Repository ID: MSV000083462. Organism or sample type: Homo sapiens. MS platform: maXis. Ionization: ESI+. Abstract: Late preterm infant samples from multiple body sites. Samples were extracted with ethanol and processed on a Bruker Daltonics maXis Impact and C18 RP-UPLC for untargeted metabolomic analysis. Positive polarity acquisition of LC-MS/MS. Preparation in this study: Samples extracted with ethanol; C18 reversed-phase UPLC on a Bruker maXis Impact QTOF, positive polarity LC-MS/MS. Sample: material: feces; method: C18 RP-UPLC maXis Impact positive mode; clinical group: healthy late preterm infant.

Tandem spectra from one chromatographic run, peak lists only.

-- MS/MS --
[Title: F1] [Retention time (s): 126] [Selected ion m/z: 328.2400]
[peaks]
89.064[4]
105.035[33]
110.072[7]
133.088[5]
149.063[100]
215.026[6]
280.171[20]
281.174[4]
283.181[4]
326.182[7]

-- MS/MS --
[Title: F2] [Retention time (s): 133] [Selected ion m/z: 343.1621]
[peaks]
105.036[100]
106.042[7]
110.039[4]
125.062[8]
149.062[3]
153.058[23]
154.065[17]
163.079[79]
164.081[7]
170.063[4]
181.046[3]
185.084[47]
193.055[3]

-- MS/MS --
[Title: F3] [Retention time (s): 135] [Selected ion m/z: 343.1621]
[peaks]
105.036[87]
106.039[4]
123.048[3]
125.063[16]
139.044[4]
153.058[40]
154.065[16]
163.079[100]
164.082[9]
170.059[5]
185.085[61]
193.054[4]

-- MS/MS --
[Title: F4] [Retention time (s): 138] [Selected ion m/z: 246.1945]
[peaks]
69.074[6]
86.099[100]
87.102[9]
95.052[11]
109.068[4]
132.107[14]

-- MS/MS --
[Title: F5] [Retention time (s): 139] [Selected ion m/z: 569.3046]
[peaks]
164.110[10]
196.138[13]
230.144[5]
245.192[10]
251.131[6]
252.132[4]
277.196[5]
323.204[100]
324.206[17]
337.110[4]
353.215[12]
371.226[11]
389.238[7]
533.285[4]

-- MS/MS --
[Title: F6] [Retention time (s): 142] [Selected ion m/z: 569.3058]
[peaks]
86.099[4]
164.111[9]
186.117[5]
196.138[25]
210.118[6]
230.144[8]
245.192[13]
277.197[5]
323.204[100]
324.207[19]
353.216[19]
371.226[22]
389.237[15]
533.284[10]

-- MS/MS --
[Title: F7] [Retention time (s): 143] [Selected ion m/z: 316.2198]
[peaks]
81.073[3]
84.084[3]
102.094[32]
103.097[2]
105.036[40]
106.039[3]
115.042[5]
123.120[11]
124.123[1]
128.110[5]
149.063[100]
150.067[12]
259.121[3]
316.219[7]

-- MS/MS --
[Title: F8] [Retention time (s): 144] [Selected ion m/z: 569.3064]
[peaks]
164.111[11]
186.117[5]
196.138[27]
210.117[5]
230.144[9]
245.192[16]
277.198[5]
323.205[100]
324.208[20]
353.216[18]
371.227[26]
372.230[5]
389.239[15]
533.285[10]

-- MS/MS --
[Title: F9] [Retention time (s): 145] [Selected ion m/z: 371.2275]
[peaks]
86.099[12]
108.048[17]
135.083[11]
138.058[13]
140.110[12]
149.061[14]
164.111[100]
168.107[17]
194.122[28]
196.137[39]
210.118[14]
212.134[86]
277.197[17]
323.206[59]

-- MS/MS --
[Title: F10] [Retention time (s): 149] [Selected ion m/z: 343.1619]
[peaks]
84.084[3]
86.100[3]
105.036[97]
106.041[6]
125.062[6]
128.111[5]
153.057[16]
154.066[6]
163.080[100]
164.083[11]
185.084[15]
193.136[3]
324.183[3]
341.207[3]

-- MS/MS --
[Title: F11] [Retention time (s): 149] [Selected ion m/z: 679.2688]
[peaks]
141.106[2]
185.088[1]
213.126[1]
243.106[1]
323.206[1]
337.113[48]
338.116[12]
339.115[1]
365.145[100]
366.151[23]
367.153[4]
397.158[3]
407.253[1]
466.279[2]

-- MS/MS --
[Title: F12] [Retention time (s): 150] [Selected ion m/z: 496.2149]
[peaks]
133.052[5]
153.058[19]
154.067[5]
167.077[5]
170.062[6]
185.085[100]
186.088[11]
197.087[9]
209.088[11]
227.100[6]
251.128[7]
263.098[4]
281.110[6]
403.102[4]

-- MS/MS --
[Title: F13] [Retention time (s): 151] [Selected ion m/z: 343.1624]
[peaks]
105.036[100]
106.040[3]
110.040[3]
125.063[13]
153.059[39]
154.064[16]
155.076[4]
163.080[88]
164.082[5]
170.064[6]
185.085[47]
186.089[3]
200.132[3]
211.078[3]

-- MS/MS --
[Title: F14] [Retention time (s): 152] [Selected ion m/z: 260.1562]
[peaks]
93.073[6]
99.086[4]
100.042[100]
103.056[6]
109.066[4]
116.074[16]
118.053[21]
120.084[28]
144.067[4]
146.048[71]
153.060[4]
214.151[6]
215.032[5]

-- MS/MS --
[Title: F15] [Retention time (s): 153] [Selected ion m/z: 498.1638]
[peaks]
115.041[4]
133.052[4]
153.059[21]
154.067[4]
167.074[7]
170.062[8]
185.085[100]
186.090[7]
194.063[6]
197.086[10]
209.086[8]
227.098[6]
263.100[5]
317.091[3]

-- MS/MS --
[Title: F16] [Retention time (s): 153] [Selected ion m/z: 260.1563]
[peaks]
70.068[7]
93.072[3]
95.053[4]
99.083[12]
100.042[100]
103.057[3]
116.073[10]
118.054[10]
120.084[22]
146.049[58]
168.141[3]
198.156[4]
212.135[7]
214.149[4]

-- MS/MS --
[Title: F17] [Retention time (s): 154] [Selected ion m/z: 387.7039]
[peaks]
72.084[14]
110.075[56]
120.084[100]
128.111[17]
156.080[11]
164.113[24]
171.081[10]
176.109[18]
212.133[13]
230.144[23]
239.119[20]
257.134[36]
285.142[13]
323.205[16]

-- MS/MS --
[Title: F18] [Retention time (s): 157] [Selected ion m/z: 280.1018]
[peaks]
92.052[37]
93.057[4]
95.064[4]
108.048[60]
109.051[5]
110.063[6]
122.075[9]
124.090[100]
125.093[9]
156.016[48]
186.038[14]
204.049[62]
205.051[6]
213.119[19]

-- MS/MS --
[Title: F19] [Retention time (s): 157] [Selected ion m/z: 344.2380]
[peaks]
89.062[71]
90.066[3]
105.037[41]
106.040[5]
133.090[51]
163.081[47]
164.082[6]
170.123[4]
177.116[17]
186.154[100]
187.159[11]
188.133[7]
327.211[8]
328.218[6]

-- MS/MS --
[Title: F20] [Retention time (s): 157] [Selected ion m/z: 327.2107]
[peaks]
70.069[11]
84.048[5]
89.063[100]
95.051[8]
105.036[6]
107.073[6]
110.074[5]
116.073[22]
133.090[58]
134.095[6]
149.064[8]
177.116[14]
183.118[35]
325.172[13]

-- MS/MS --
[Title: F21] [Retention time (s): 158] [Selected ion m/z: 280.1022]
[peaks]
92.053[38]
95.063[5]
108.048[62]
109.051[4]
110.063[6]
122.075[8]
124.091[100]
125.093[7]
156.016[48]
157.019[4]
186.039[13]
204.050[61]
205.052[6]
213.120[20]

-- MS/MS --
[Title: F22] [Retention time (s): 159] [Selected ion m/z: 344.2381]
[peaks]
89.063[37]
105.037[100]
114.059[4]
128.110[34]
133.090[36]
163.080[85]
164.084[10]
170.124[36]
177.117[5]
186.154[97]
187.158[8]
188.133[79]
327.209[5]
328.220[10]

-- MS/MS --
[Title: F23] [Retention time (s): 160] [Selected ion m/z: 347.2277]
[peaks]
86.099[4]
105.035[5]
107.088[3]
114.059[3]
128.110[31]
144.105[5]
170.122[47]
171.126[5]
186.154[15]
187.154[7]
188.133[100]
189.138[10]
328.221[4]
347.223[4]

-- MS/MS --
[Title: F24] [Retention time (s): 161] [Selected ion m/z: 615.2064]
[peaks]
144.106[4]
213.128[2]
301.081[12]
302.083[2]
303.077[1]
303.201[3]
337.114[100]
338.118[18]
339.121[2]

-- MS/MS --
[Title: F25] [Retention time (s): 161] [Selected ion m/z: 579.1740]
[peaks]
226.032[3]
241.149[4]
265.151[2]
267.131[3]
267.162[3]
279.099[4]
299.156[3]
301.082[100]
302.085[15]
303.081[5]
337.113[22]
338.122[5]
365.143[5]
366.153[4]

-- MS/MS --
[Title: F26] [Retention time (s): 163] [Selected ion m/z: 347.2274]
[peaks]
86.099[7]
105.036[12]
112.117[8]
121.069[8]
124.117[7]
128.111[7]
142.126[46]
144.104[6]
149.064[7]
170.121[12]
188.134[100]
189.134[9]
328.222[9]
347.225[5]

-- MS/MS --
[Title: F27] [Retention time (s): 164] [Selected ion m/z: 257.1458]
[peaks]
79.059[6]
86.101[6]
95.086[6]
103.056[10]
105.037[10]
105.073[24]
107.055[7]
133.068[27]
137.064[100]
138.068[9]
139.076[6]
163.080[9]
165.097[7]
215.028[6]

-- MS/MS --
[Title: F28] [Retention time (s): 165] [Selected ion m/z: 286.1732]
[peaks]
70.068[3]
80.053[1]
98.063[2]
110.063[2]
126.058[14]
127.064[1]
128.074[10]
142.090[6]
144.070[45]
145.073[2]
154.054[7]
172.065[100]
173.069[7]
240.167[8]

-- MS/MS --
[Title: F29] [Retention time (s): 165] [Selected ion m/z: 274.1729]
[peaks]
86.064[15]
87.047[11]
95.089[3]
105.038[3]
112.080[6]
114.058[100]
115.061[5]
119.090[3]
130.091[3]
142.054[30]
160.066[16]
208.173[3]
226.187[8]
227.192[2]

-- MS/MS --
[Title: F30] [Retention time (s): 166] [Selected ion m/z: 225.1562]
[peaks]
95.059[9]
96.072[40]
105.036[15]
109.079[31]
111.095[8]
131.088[6]
135.096[6]
149.101[8]
179.160[31]
180.162[7]
181.081[11]
199.091[13]
207.155[100]
208.157[14]

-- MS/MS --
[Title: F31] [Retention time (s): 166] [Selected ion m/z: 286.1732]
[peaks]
70.069[5]
80.053[2]
82.067[1]
98.063[3]
110.063[2]
126.059[14]
128.074[13]
142.090[5]
144.070[54]
145.073[3]
154.054[9]
172.065[100]
173.069[7]
240.167[9]

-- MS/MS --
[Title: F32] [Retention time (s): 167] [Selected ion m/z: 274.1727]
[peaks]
84.084[4]
86.063[10]
87.047[13]
95.088[4]
112.080[5]
114.059[100]
115.059[7]
130.090[3]
142.054[28]
142.091[3]
160.066[9]
208.174[6]
226.187[13]
227.192[2]

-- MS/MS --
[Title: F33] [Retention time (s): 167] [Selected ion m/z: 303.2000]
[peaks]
76.043[4]
81.073[5]
98.099[25]
99.083[11]
116.074[6]
121.068[4]
130.071[5]
132.085[17]
142.069[7]
144.107[100]
145.108[5]
159.097[56]
160.098[9]
170.066[8]

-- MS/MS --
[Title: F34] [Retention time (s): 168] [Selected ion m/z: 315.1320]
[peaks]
95.051[1]
105.037[35]
106.041[2]
112.116[4]
149.064[100]
150.068[9]
158.123[11]

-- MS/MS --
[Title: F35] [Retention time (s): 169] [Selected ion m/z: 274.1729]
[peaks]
84.083[11]
87.047[10]
95.088[13]
110.073[10]
112.078[9]
112.118[8]
114.059[100]
142.052[18]
160.067[14]
208.176[23]
226.159[8]
226.187[91]
227.190[10]
272.197[11]

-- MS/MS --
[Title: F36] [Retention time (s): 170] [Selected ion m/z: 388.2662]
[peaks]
87.048[4]
89.063[100]
90.067[4]
107.075[2]
131.073[3]
133.090[81]
134.094[5]
177.118[29]
195.131[2]
239.156[2]
283.185[4]
327.208[3]
371.240[14]
372.234[2]

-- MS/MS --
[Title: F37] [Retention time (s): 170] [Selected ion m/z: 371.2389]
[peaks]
87.048[6]
89.063[100]
105.034[3]
130.069[3]
133.090[68]
134.096[4]
136.079[4]
149.065[6]
152.042[3]
159.097[4]
160.099[4]
177.120[13]
195.106[3]
369.197[5]

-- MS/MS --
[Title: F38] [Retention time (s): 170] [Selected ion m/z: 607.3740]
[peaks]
196.140[24]
212.134[39]
230.146[100]
248.158[54]
277.199[79]
305.195[46]
307.212[89]
317.196[25]
325.223[75]
335.207[50]
343.234[26]
353.218[42]
523.330[38]
553.341[42]

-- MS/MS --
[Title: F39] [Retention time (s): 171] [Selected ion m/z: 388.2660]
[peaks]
89.063[100]
90.067[10]
121.068[6]
121.105[5]
133.090[76]
134.095[6]
137.100[11]
149.139[5]
153.092[5]
177.118[25]
189.137[6]
191.148[5]
327.211[9]
371.236[9]

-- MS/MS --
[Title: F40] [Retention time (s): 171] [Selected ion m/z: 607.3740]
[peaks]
212.134[29]
230.146[100]
248.157[58]
277.200[93]
305.195[66]
307.211[97]
325.222[73]
335.207[49]
343.231[29]
353.217[36]
404.266[39]
434.278[23]
523.330[55]
553.340[55]

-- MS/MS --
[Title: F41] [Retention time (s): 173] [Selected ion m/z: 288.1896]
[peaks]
82.068[25]
98.100[5]
110.062[3]
128.075[100]
129.079[6]
132.033[2]
144.070[3]
144.106[3]
146.086[20]
172.066[7]
174.081[37]
175.084[2]
196.176[2]
242.182[9]

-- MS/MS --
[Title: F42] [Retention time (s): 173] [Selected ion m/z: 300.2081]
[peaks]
86.064[11]
99.047[8]
100.078[7]
105.037[5]
121.070[5]
130.068[5]
142.127[100]
143.131[9]
145.053[8]
159.070[6]
159.095[10]
202.115[14]
216.127[9]
298.191[8]

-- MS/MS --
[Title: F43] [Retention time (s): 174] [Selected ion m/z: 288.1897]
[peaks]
73.068[1]
82.069[29]
83.071[1]
98.099[6]
99.084[2]
101.063[2]
110.064[3]
128.075[100]
129.077[6]
146.085[17]
172.066[2]
174.081[32]
175.086[2]
242.182[7]

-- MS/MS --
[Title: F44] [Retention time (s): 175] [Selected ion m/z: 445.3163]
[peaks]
72.083[7]
86.100[57]
87.103[6]
120.069[4]
185.170[8]
199.187[100]
200.189[9]
201.130[6]
213.165[4]
219.141[23]
227.182[40]
228.183[5]
233.084[6]
265.156[5]

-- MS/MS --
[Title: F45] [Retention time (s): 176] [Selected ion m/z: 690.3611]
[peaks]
213.130[100]
214.133[13]
248.104[3]
281.106[4]
283.118[3]
301.130[7]
311.114[5]
326.217[4]
329.126[16]
347.138[10]
394.192[4]
424.204[5]
442.212[5]
460.225[3]

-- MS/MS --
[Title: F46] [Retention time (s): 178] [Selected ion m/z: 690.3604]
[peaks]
116.074[4]
213.130[100]
214.133[15]
248.102[4]
301.131[6]
311.116[4]
326.221[4]
329.127[13]
347.136[7]
394.193[3]
424.206[6]
442.215[6]
460.225[3]
478.237[3]

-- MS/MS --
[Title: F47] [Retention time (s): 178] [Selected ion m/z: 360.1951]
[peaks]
82.068[10]
105.036[67]
120.086[6]
121.068[9]
128.075[26]
130.080[5]
163.081[100]
164.084[16]
174.083[21]
184.140[7]
199.185[7]
200.138[15]
314.205[6]
328.226[6]

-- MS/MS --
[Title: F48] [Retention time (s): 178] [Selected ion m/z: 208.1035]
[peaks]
91.057[3]
93.074[5]
95.051[2]
103.057[15]
104.060[2]
105.037[7]
105.073[3]
107.054[3]
119.085[2]
120.085[100]
121.090[11]
149.066[4]
166.091[3]
197.019[2]

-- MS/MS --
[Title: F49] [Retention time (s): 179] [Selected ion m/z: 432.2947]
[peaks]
87.047[5]
89.063[94]
90.068[6]
107.074[2]
131.073[2]
133.090[100]
134.095[4]
177.117[30]
178.122[4]
221.147[4]
231.061[2]
371.240[3]
415.267[14]
416.274[3]

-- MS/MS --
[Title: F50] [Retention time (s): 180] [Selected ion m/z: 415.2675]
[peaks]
87.047[4]
89.063[100]
90.065[6]
107.074[4]
133.090[64]
134.094[7]
175.100[4]
177.117[16]
202.114[11]
215.027[4]
216.129[4]
394.281[6]
412.295[6]
413.294[4]

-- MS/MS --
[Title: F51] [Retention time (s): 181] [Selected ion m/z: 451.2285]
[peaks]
130.066[4]
158.066[3]
159.099[3]
175.089[4]
185.075[2]
225.118[3]
261.119[2]
265.150[2]
272.161[3]
302.163[3]
314.131[2]
393.223[19]
394.224[2]
451.230[100]

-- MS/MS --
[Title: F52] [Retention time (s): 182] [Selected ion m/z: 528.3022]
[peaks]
70.068[5]
86.100[5]
116.074[11]
130.074[3]
175.096[9]
203.093[13]
211.148[2]
213.130[100]
214.132[17]
272.207[2]
283.164[3]
309.140[2]
316.179[2]
337.116[4]

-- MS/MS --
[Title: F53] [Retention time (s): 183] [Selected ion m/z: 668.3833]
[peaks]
196.139[25]
230.147[13]
277.201[70]
278.204[16]
305.196[36]
306.201[12]
307.211[30]
309.191[11]
335.206[16]
422.279[100]
423.282[24]
434.278[19]
452.291[46]
453.292[12]

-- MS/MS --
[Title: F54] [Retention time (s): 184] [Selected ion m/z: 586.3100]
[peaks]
70.068[3]
116.075[8]
151.092[3]
160.082[4]
162.064[9]
188.079[3]
206.088[14]
213.130[100]
214.133[15]
233.103[12]
243.088[6]
261.098[16]
267.167[4]
337.117[4]

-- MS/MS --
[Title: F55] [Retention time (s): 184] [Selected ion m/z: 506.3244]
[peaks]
164.113[19]
194.124[15]
196.140[22]
212.135[51]
230.146[100]
231.150[13]
248.158[21]
277.200[53]
279.215[13]
305.197[14]
307.212[23]
325.223[47]
422.280[31]
452.291[18]

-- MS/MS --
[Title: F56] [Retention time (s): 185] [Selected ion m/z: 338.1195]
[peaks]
70.068[27]
86.100[53]
116.075[100]
120.084[22]
121.070[28]
139.057[25]
193.138[52]
197.136[86]
211.153[36]
234.056[27]
252.098[23]
320.239[22]
336.189[22]
338.118[76]

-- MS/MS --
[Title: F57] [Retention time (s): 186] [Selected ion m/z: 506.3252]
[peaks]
164.112[34]
194.124[21]
196.140[17]
212.135[55]
230.147[100]
248.158[24]
277.201[94]
278.204[16]
305.197[22]
307.212[31]
309.192[15]
325.223[39]
422.280[35]
452.291[19]

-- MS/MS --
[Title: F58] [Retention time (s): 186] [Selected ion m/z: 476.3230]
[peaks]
87.048[4]
89.063[74]
120.085[6]
131.075[5]
133.091[100]
134.094[7]
177.118[45]
181.056[9]
198.096[5]
221.146[5]
264.132[6]
391.177[8]
459.296[18]
460.300[5]

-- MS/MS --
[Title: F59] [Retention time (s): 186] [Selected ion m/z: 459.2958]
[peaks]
87.048[9]
89.063[95]
90.064[4]
105.039[3]
107.075[2]
131.074[4]
133.091[100]
134.094[5]
175.101[3]
177.118[26]
215.049[2]
221.144[4]
227.106[3]
457.265[3]

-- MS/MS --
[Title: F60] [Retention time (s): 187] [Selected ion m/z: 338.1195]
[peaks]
83.053[24]
84.048[25]
114.060[27]
116.073[53]
133.106[24]
144.086[22]
151.119[23]
197.138[55]
234.054[23]
249.120[21]
320.250[23]
336.192[40]
336.223[34]
338.119[100]
